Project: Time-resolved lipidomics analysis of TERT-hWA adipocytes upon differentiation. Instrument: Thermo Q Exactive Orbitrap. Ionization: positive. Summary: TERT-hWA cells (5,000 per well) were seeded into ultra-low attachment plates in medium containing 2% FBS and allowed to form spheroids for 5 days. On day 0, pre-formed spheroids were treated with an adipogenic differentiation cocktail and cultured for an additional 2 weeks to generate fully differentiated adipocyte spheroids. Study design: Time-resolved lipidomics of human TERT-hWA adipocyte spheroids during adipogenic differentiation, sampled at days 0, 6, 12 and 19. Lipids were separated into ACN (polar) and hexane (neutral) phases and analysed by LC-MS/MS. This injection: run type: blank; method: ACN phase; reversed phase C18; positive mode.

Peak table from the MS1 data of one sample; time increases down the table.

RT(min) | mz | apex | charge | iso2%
7.38 | 377.3264 | 3.2e4 | - | -
7.42 | 492.3759 | 9.1e4 | - | -
7.42 | 887.6386 | 5.5e4 | - | -
7.42 | 492.4638 | 4.9e4 | - | -
7.42 | 469.2842 | 4.1e4 | - | -
7.42 | 293.2883 | 2.9e4 | - | -
7.42 | 330.2281 | 2.7e4 | - | -
7.47 | 537.3180 | 6.0e4 | - | -
7.47 | 580.4585 | 5.3e4 | - | -
7.47 | 276.1195 | 4.7e4 | - | -
7.47 | 505.4009 | 4.2e4 | - | -
7.47 | 259.1526 | 3.0e4 | - | -
7.51 | 447.3735 | 9.6e4 | - | -
7.51 | 289.1800 | 8.2e4 | - | -
7.51 | 492.4353 | 6.9e4 | - | -
7.51 | 747.4824 | 6.3e4 | - | -
7.51 | 910.7139 | 5.9e4 | 1 | -
7.51 | 839.6383 | 3.7e4 | - | -
7.51 | 294.2644 | 3.7e4 | - | -
7.51 | 781.4654 | 3.6e4 | - | -
7.51 | 283.1756 | 2.9e4 | - | -
7.56 | 494.8302 | 1.0e5 | - | -
7.56 | 620.7767 | 3.5e4 | - | -
7.60 | 508.8571 | 4.3e4 | - | -
7.60 | 390.2494 | 3.8e4 | - | -
7.60 | 320.2436 | 3.4e4 | - | -
7.60 | 459.3478 | 3.0e4 | - | -
7.65 | 472.4381 | 8.6e4 | - | -
7.65 | 427.3795 | 4.2e4 | - | -
7.69 | 572.8478 | 8.5e4 | - | -
7.69 | 834.7664 | 4.1e4 | - | -
7.69 | 385.8733 | 3.0e4 | - | -
7.74 | 640.8345 | 6.8e4 | - | -
7.74 | 377.3272 | 3.8e4 | - | -
7.78 | 694.4603 | 1.1e5 | - | -
7.78 | 893.6859 | 5.1e4 | - | -
7.78 | 316.1758 | 3.3e4 | - | -
7.78 | 273.1389 | 2.8e4 | - | -
7.83 | 258.2068 | 4.3e4 | - | -
7.83 | 672.5267 | 3.3e4 | - | -
7.83 | 253.2162 | 3.1e4 | - | -
7.87 | 259.2058 | 3.0e4 | - | -
7.87 | 280.2122 | 2.6e4 | - | -
7.92 | 562.4841 | 6.4e4 | - | -
7.92 | 873.6227 | 5.7e4 | 1 | -
7.92 | 628.1955 | 3.8e4 | - | -
7.92 | 486.7977 | 3.7e4 | - | -
7.92 | 563.8223 | 3.7e4 | - | -
7.92 | 943.7007 | 3.6e4 | - | -
7.92 | 330.2641 | 3.2e4 | - | -
7.96 | 504.8598 | 1.1e5 | - | -
7.96 | 448.4365 | 6.6e4 | - | -
7.96 | 252.1810 | 3.0e4 | - | -
7.96 | 497.2585 | 2.8e4 | - | -
8.00 | 463.3196 | 6.6e4 | - | -
8.00 | 316.2486 | 3.7e4 | - | -
8.05 | 294.2645 | 3.2e4 | - | -
8.09 | 326.2689 | 2.8e4 | - | -
8.14 | 592.5521 | 5.1e4 | - | -
8.14 | 699.7978 | 2.7e4 | - | -
8.23 | 537.3567 | 8.2e4 | - | -
8.23 | 489.8767 | 3.3e4 | - | -
8.23 | 808.7536 | 2.7e4 | - | -
8.27 | 393.3395 | 9.9e4 | - | -
8.27 | 462.1473 | 5.7e4 | - | -
8.27 | 496.8273 | 3.7e4 | - | -
8.31 | 445.3354 | 4.6e4 | - | -
8.36 | 513.3362 | 4.9e4 | - | -
8.36 | 483.2917 | 3.9e4 | - | -
8.36 | 482.2883 | 2.9e4 | - | -
8.36 | 443.3350 | 2.7e4 | - | -
8.40 | 371.1016 | 3.7e4 | - | -
8.45 | 252.1811 | 3.0e4 | - | -
8.45 | 688.7643 | 2.8e4 | - | -
8.49 | 430.3901 | 2.8e4 | - | -
8.54 | 724.5078 | 8.9e4 | 1 | -
8.54 | 576.4665 | 8.0e4 | - | -
8.54 | 317.1363 | 3.0e4 | - | -
8.54 | 308.2074 | 2.6e4 | - | -
8.58 | 569.3855 | 5.9e4 | - | -
8.58 | 679.4498 | 5.4e4 | - | -
8.58 | 766.7790 | 5.1e4 | - | -
8.58 | 696.4766 | 4.5e4 | - | -
8.58 | 701.4325 | 4.0e4 | - | -
8.62 | 730.5399 | 4.0e4 | - | -
8.62 | 830.8093 | 3.3e4 | - | -
8.62 | 439.8725 | 3.0e4 | - | -
8.62 | 381.1892 | 2.8e4 | - | -
8.67 | 548.5258 | 6.0e4 | - | -
8.67 | 344.2073 | 2.8e4 | - | -
8.71 | 340.3580 | 6.9e4 | - | -
8.71 | 538.1461 | 2.7e4 | - | -
8.76 | 404.4104 | 5.4e4 | - | -
8.76 | 803.5448 | 3.4e4 | - | -
8.76 | 311.1847 | 2.8e4 | - | -
8.76 | 974.8154 | 2.8e4 | - | -
8.85 | 672.5262 | 3.4e4 | - | -
8.85 | 272.9449 | 3.0e4 | - | -
8.85 | 366.2643 | 2.7e4 | - | -
8.89 | 603.4056 | 9.0e4 | - | -
8.89 | 534.4532 | 3.8e4 | - | -
8.89 | 294.2644 | 3.4e4 | - | -
8.89 | 260.1941 | 2.6e4 | - | -
8.94 | 481.4739 | 5.3e4 | - | -
8.94 | 511.3773 | 4.5e4 | - | -
8.94 | 352.2482 | 3.3e4 | - | -
8.94 | 309.1314 | 3.2e4 | - | -
8.94 | 536.8790 | 3.2e4 | - | -
8.94 | 343.1734 | 2.6e4 | - | -
8.98 | 489.3951 | 3.9e4 | - | -
8.98 | 427.2462 | 3.2e4 | - | -
8.98 | 582.8636 | 3.0e4 | - | -
8.98 | 888.7676 | 2.5e4 | - | -
8.98 | 267.2687 | 2.2e4 | - | -
9.07 | 499.2899 | 5.0e4 | - | -
9.07 | 330.3009 | 2.8e4 | - | -
9.12 | 440.8701 | 3.3e4 | - | -
9.12 | 317.8860 | 2.9e4 | - | -
9.12 | 787.8422 | 2.6e4 | - | -
9.16 | 330.2643 | 2.8e4 | - | -
9.16 | 439.8725 | 2.6e4 | - | -
9.16 | 479.3947 | 2.5e4 | - | -
9.16 | 358.3321 | 2.4e4 | - | -
9.21 | 691.4865 | 4.3e4 | - | -
9.21 | 381.3417 | 2.5e4 | - | -
9.25 | 607.3925 | 1.2e5 | - | -
9.25 | 624.4189 | 1.1e5 | - | -
9.25 | 629.3737 | 9.7e4 | - | -
9.25 | 808.7537 | 3.1e4 | - | -
9.25 | 585.4774 | 2.3e4 | - | -
9.30 | 504.4997 | 6.4e4 | - | -
9.30 | 323.1470 | 4.4e4 | - | -
9.30 | 421.8894 | 3.3e4 | - | -
9.34 | 586.4391 | 1.2e5 | - | -
9.34 | 341.1577 | 4.8e4 | - | -
9.34 | 278.1318 | 2.9e4 | - | -
9.34 | 279.1804 | 2.7e4 | - | -
9.39 | 269.0747 | 5.2e4 | - | -
9.39 | 699.7969 | 2.8e4 | - | -
9.39 | 397.1843 | 2.5e4 | - | -
9.43 | 760.2019 | 9.0e4 | 1 | -
9.43 | 257.1000 | 2.7e4 | - | -
9.48 | 592.4584 | 1.4e5 | - | -
9.48 | 572.4891 | 8.0e4 | - | -
9.48 | 585.3565 | 5.6e4 | - | -
9.48 | 565.3884 | 5.5e4 | - | -
9.48 | 666.6045 | 5.2e4 | - | -
9.48 | 328.2488 | 3.2e4 | - | -
9.48 | 404.2650 | 3.2e4 | - | -
9.48 | 625.8505 | 2.9e4 | - | -
9.48 | 327.3820 | 2.8e4 | - | -
9.52 | 640.5888 | 5.1e4 | - | -
9.52 | 525.3931 | 4.4e4 | - | -
9.52 | 319.2245 | 3.6e4 | - | -
9.52 | 297.1686 | 3.3e4 | - | -
9.52 | 414.3132 | 2.9e4 | - | -
9.57 | 728.2669 | 5.7e4 | - | -
9.57 | 503.4107 | 3.4e4 | - | -
9.57 | 271.2272 | 3.4e4 | - | -
9.57 | 367.1735 | 3.4e4 | - | -
9.57 | 548.4690 | 3.3e4 | - | -
9.57 | 286.1654 | 3.0e4 | - | -
9.57 | 554.1966 | 2.6e4 | - | -
9.57 | 378.3221 | 2.6e4 | - | -
9.61 | 325.1998 | 3.9e4 | - | -
9.61 | 476.9061 | 3.6e4 | - | -
9.61 | 308.2075 | 2.6e4 | - | -
9.66 | 486.7982 | 2.6e4 | - | -
9.70 | 253.1423 | 3.9e4 | - | -
9.70 | 406.2446 | 3.4e4 | - | -
9.70 | 294.1920 | 2.5e4 | - | -
9.75 | 273.1391 | 2.9e4 | - | -
9.75 | 366.2644 | 2.7e4 | - | -
9.79 | 439.8725 | 2.7e4 | - | -
9.79 | 307.3043 | 2.6e4 | - | -
9.84 | 339.1420 | 4.0e4 | - | -
9.84 | 393.2879 | 3.2e4 | - | -
9.84 | 560.4240 | 2.6e4 | - | -
9.88 | 555.3825 | 4.8e4 | - | -
9.88 | 399.2506 | 3.3e4 | - | -
9.88 | 582.8636 | 3.0e4 | - | -
9.88 | 293.1365 | 2.9e4 | - | -
9.88 | 330.3008 | 2.6e4 | - | -
9.88 | 293.2104 | 2.3e4 | - | -
9.93 | 271.0332 | 7.1e4 | - | -
9.93 | 409.2725 | 4.1e4 | - | -
9.93 | 326.2691 | 3.1e4 | - | -
9.93 | 332.0061 | 2.6e4 | - | -
9.93 | 253.1209 | 2.5e4 | - | -
9.97 | 738.6486 | 3.9e4 | - | -
9.97 | 302.2331 | 3.3e4 | - | -
9.97 | 672.5265 | 3.3e4 | - | -
10.02 | 562.4843 | 1.2e5 | 1 | -
10.02 | 406.3297 | 3.7e4 | - | -
10.06 | 366.2645 | 3.4e4 | - | -
10.06 | 400.2337 | 3.3e4 | - | -
10.11 | 271.1157 | 7.4e4 | - | -
10.15 | 692.4817 | 1.1e5 | - | -
10.15 | 647.4237 | 6.5e4 | - | -
10.15 | 460.4734 | 5.9e4 | - | -
10.15 | 664.4503 | 5.6e4 | - | -
10.15 | 299.1471 | 5.5e4 | - | -
10.15 | 380.2801 | 4.3e4 | - | -
10.15 | 352.2483 | 3.8e4 | - | -
10.15 | 295.1157 | 3.8e4 | - | -
10.15 | 271.2273 | 2.7e4 | - | -
10.15 | 372.8825 | 2.5e4 | - | -
10.19 | 316.2487 | 3.5e4 | - | -
10.19 | 309.1314 | 3.5e4 | - | -
10.19 | 758.5704 | 3.3e4 | - | -
10.19 | 330.2644 | 3.3e4 | - | -
10.19 | 320.2438 | 3.1e4 | - | -
10.19 | 312.3267 | 2.8e4 | - | -
10.19 | 902.7537 | 2.6e4 | - | -
10.24 | 337.2352 | 4.2e4 | - | -
10.24 | 392.3741 | 2.9e4 | - | -
10.28 | 313.2359 | 4.1e4 | - | -
10.28 | 281.1365 | 3.6e4 | - | -
10.28 | 283.2260 | 3.5e4 | - | -
10.28 | 259.2058 | 3.2e4 | - | -
10.28 | 297.1686 | 3.2e4 | - | -
10.33 | 350.9876 | 5.5e4 | - | -
10.33 | 385.1843 | 4.6e4 | - | -
10.33 | 346.0322 | 2.7e4 | - | -
10.37 | 384.2082 | 7.0e4 | - | -
10.37 | 399.1787 | 4.0e4 | - | -
10.37 | 381.1892 | 3.9e4 | - | -
10.37 | 278.1318 | 2.6e4 | - | -
10.42 | 352.1033 | 4.0e4 | - | -
10.42 | 888.7678 | 3.7e4 | - | -
10.42 | 283.1157 | 3.7e4 | - | -
10.42 | 259.1527 | 3.1e4 | - | -
10.42 | 252.1812 | 2.9e4 | - | -
10.46 | 267.1208 | 6.4e4 | - | -
10.46 | 329.1576 | 6.0e4 | - | -
10.46 | 309.1678 | 3.8e4 | - | -
10.46 | 699.7973 | 3.4e4 | - | -
10.46 | 336.2386 | 3.2e4 | - | -
10.51 | 569.3984 | 8.1e4 | - | -
10.51 | 562.5416 | 4.6e4 | - | -
10.51 | 297.1314 | 3.6e4 | - | -
10.51 | 489.8769 | 3.3e4 | - | -
10.51 | 427.2464 | 3.1e4 | - | -
10.51 | 385.8736 | 2.8e4 | - | -
10.51 | 293.2886 | 2.6e4 | - | -
10.55 | 497.3978 | 9.7e4 | - | -
10.55 | 490.4267 | 9.1e4 | 1 | -
10.55 | 492.4425 | 8.9e4 | - | -
10.55 | 518.4580 | 8.2e4 | - | -
10.55 | 273.1389 | 3.3e4 | - | -
10.55 | 311.1846 | 3.3e4 | - | -
10.55 | 255.1212 | 3.2e4 | - | -
10.55 | 319.2848 | 3.0e4 | - | -
10.60 | 498.4010 | 5.5e4 | - | -
10.60 | 327.1420 | 5.5e4 | - | -
10.60 | 276.2174 | 3.9e4 | - | -
10.60 | 343.1734 | 3.1e4 | - | -
10.60 | 332.0061 | 2.5e4 | - | -
10.64 | 428.1996 | 5.4e4 | - | -
10.64 | 325.1628 | 4.1e4 | - | -
10.69 | 775.2537 | 1.2e5 | - | -
10.69 | 391.1078 | 5.5e4 | - | -
10.69 | 293.1732 | 4.8e4 | - | -
10.69 | 283.1525 | 4.8e4 | - | -
10.69 | 495.8343 | 4.0e4 | - | -
10.73 | 1032.7742 | 4.0e4 | - | -
10.73 | 309.2839 | 3.3e4 | - | -
10.78 | 377.3267 | 6.9e4 | - | -
10.78 | 604.7908 | 6.3e4 | - | -
10.78 | 606.7880 | 5.7e4 | - | -
10.78 | 563.4664 | 4.9e4 | - | -
10.78 | 954.7570 | 4.8e4 | - | -
10.78 | 625.8497 | 4.3e4 | - | -
10.78 | 582.8634 | 4.0e4 | - | -
10.78 | 432.9187 | 3.8e4 | - | -
10.78 | 315.1787 | 3.7e4 | - | -
10.82 | 963.5878 | 9.4e4 | 1 | -
10.82 | 819.5305 | 9.0e4 | - | -
10.82 | 393.2885 | 7.4e4 | - | -
10.82 | 846.5058 | 6.8e4 | - | -
10.82 | 572.4882 | 6.2e4 | - | -
10.82 | 707.4928 | 5.9e4 | - | -
10.82 | 740.7659 | 5.0e4 | - | -
10.82 | 898.7970 | 4.8e4 | - | -
10.82 | 299.2585 | 4.7e4 | - | -
10.82 | 834.7658 | 4.7e4 | - | -
10.82 | 294.2640 | 4.7e4 | - | -
10.82 | 545.4572 | 3.3e4 | - | -
10.82 | 265.1427 | 3.3e4 | - | -
10.87 | 708.5946 | 1.2e5 | - | -
10.87 | 835.5242 | 9.4e4 | - | -
10.87 | 997.5706 | 8.8e4 | - | -
10.87 | 685.3867 | 8.5e4 | - | -
10.87 | 580.4943 | 7.5e4 | - | -
10.87 | 830.8086 | 7.3e4 | - | -
10.87 | 1055.7448 | 7.3e4 | - | -
10.87 | 749.5389 | 6.9e4 | - | -
10.87 | 326.2542 | 4.4e4 | - | -
10.87 | 480.1584 | 4.3e4 | - | -
10.87 | 348.8255 | 3.7e4 | - | -
10.87 | 381.3410 | 3.5e4 | - | -
10.87 | 283.1754 | 3.4e4 | - | -
10.91 | 674.7758 | 5.1e4 | - | -
10.91 | 253.2163 | 4.6e4 | - | -
10.91 | 808.7513 | 4.5e4 | - | -
10.91 | 631.8098 | 4.1e4 | - | -
10.91 | 379.2524 | 3.2e4 | - | -
10.96 | 670.1511 | 7.2e4 | - | -
10.96 | 489.3950 | 5.3e4 | - | -
10.96 | 310.2230 | 4.9e4 | - | -
11.00 | 608.5267 | 4.1e4 | - | -
11.05 | 439.8724 | 3.5e4 | - | -
11.09 | 629.4566 | 6.7e4 | - | -
11.09 | 708.8204 | 6.0e4 | - | -
11.09 | 888.7660 | 4.6e4 | - | -
11.14 | 1072.3098 | 1.2e5 | 1 | 92
11.14 | 427.8472 | 4.3e4 | - | -
11.14 | 296.2436 | 4.0e4 | - | -
11.14 | 360.8510 | 3.5e4 | - | -
11.14 | 312.2304 | 3.3e4 | - | -
11.14 | 280.8381 | 3.3e4 | - | -
11.18 | 406.3296 | 3.6e4 | - | -
11.18 | 297.1687 | 3.5e4 | - | -
11.23 | 518.5153 | 7.3e4 | - | -
11.23 | 627.2171 | 3.8e4 | - | -
11.23 | 319.2848 | 3.1e4 | - | -
11.23 | 803.5449 | 3.1e4 | - | -
11.23 | 688.5215 | 2.8e4 | - | -
11.27 | 560.4716 | 1.1e5 | - | -
11.27 | 576.5572 | 5.8e4 | - | -
11.27 | 786.6012 | 3.5e4 | - | -
11.32 | 294.2644 | 3.2e4 | - | -
11.32 | 316.2487 | 3.1e4 | - | -
11.36 | 585.4499 | 7.1e4 | - | -
11.36 | 513.3718 | 5.6e4 | - | -
11.36 | 450.3219 | 3.4e4 | - | -
11.41 | 406.2444 | 3.0e4 | - | -
11.45 | 760.5853 | 1.3e5 | 1 | -
11.45 | 375.0668 | 3.5e4 | - | -
11.45 | 309.2839 | 3.2e4 | - | -
11.50 | 409.2341 | 3.3e4 | - | -
11.54 | 271.2271 | 3.5e4 | - | -
11.54 | 620.7766 | 3.4e4 | - | -
11.54 | 699.7971 | 2.7e4 | - | -
11.58 | 332.8403 | 3.4e4 | - | -
11.58 | 255.1211 | 3.2e4 | - | -
11.58 | 330.2642 | 3.0e4 | - | -
11.63 | 738.6253 | 8.6e4 | 1 | -
11.63 | 643.4924 | 4.0e4 | - | -
11.63 | 484.8017 | 3.8e4 | - | -
11.63 | 431.2389 | 3.7e4 | - | -
11.63 | 297.1314 | 3.7e4 | - | -
11.67 | 444.2873 | 3.8e4 | - | -
11.67 | 342.3007 | 3.5e4 | - | -
11.67 | 271.1898 | 3.4e4 | - | -
11.72 | 557.8643 | 3.1e4 | - | -
11.85 | 302.2330 | 3.0e4 | - | -
11.90 | 1096.0470 | 1.4e5 | 1 | -
11.90 | 610.6255 | 1.2e5 | 1 | -
11.90 | 596.6098 | 8.2e4 | - | -
11.90 | 283.1757 | 3.5e4 | - | -
11.90 | 352.9836 | 3.3e4 | - | -
11.90 | 259.2057 | 3.2e4 | - | -
11.94 | 532.5310 | 8.3e4 | - | -
11.94 | 949.7957 | 6.3e4 | - | -
11.94 | 537.5021 | 5.3e4 | - | -
11.94 | 252.2173 | 5.2e4 | - | -
11.94 | 776.8071 | 4.6e4 | - | -
11.94 | 672.7780 | 4.1e4 | - | -
11.94 | 601.4722 | 3.3e4 | - | -
11.94 | 555.1776 | 3.0e4 | - | -
11.99 | 327.3819 | 4.9e4 | - | -
11.99 | 536.8788 | 4.0e4 | - | -
11.99 | 260.1940 | 3.4e4 | - | -
12.03 | 713.2356 | 1.0e5 | 1 | -
12.03 | 685.2658 | 6.9e4 | - | -
12.03 | 334.2228 | 5.4e4 | - | -
12.03 | 276.1810 | 4.3e4 | - | -
12.03 | 420.2603 | 4.2e4 | - | -
12.03 | 766.7791 | 3.9e4 | - | -
12.08 | 417.3778 | 5.4e4 | - | -
12.08 | 427.2461 | 4.3e4 | - | -
12.08 | 319.2848 | 3.8e4 | - | -
12.08 | 341.1944 | 3.1e4 | - | -
12.08 | 344.0350 | 2.9e4 | - | -
12.12 | 336.2385 | 3.7e4 | - | -
12.12 | 627.2160 | 3.5e4 | - | -
12.16 | 283.1157 | 4.4e4 | - | -
12.16 | 390.2492 | 3.9e4 | - | -
12.16 | 297.1314 | 3.7e4 | - | -
12.16 | 407.2826 | 3.3e4 | - | -
12.16 | 761.8242 | 3.0e4 | - | -
12.16 | 338.2690 | 2.9e4 | - | -
12.21 | 474.4889 | 5.8e4 | - | -
12.21 | 888.7672 | 3.7e4 | - | -
12.21 | 406.3297 | 3.2e4 | - | -
12.21 | 330.3007 | 3.2e4 | - | -
12.25 | 309.2837 | 3.5e4 | - | -
12.30 | 448.2915 | 5.6e4 | - | -
12.30 | 299.2585 | 3.8e4 | - | -
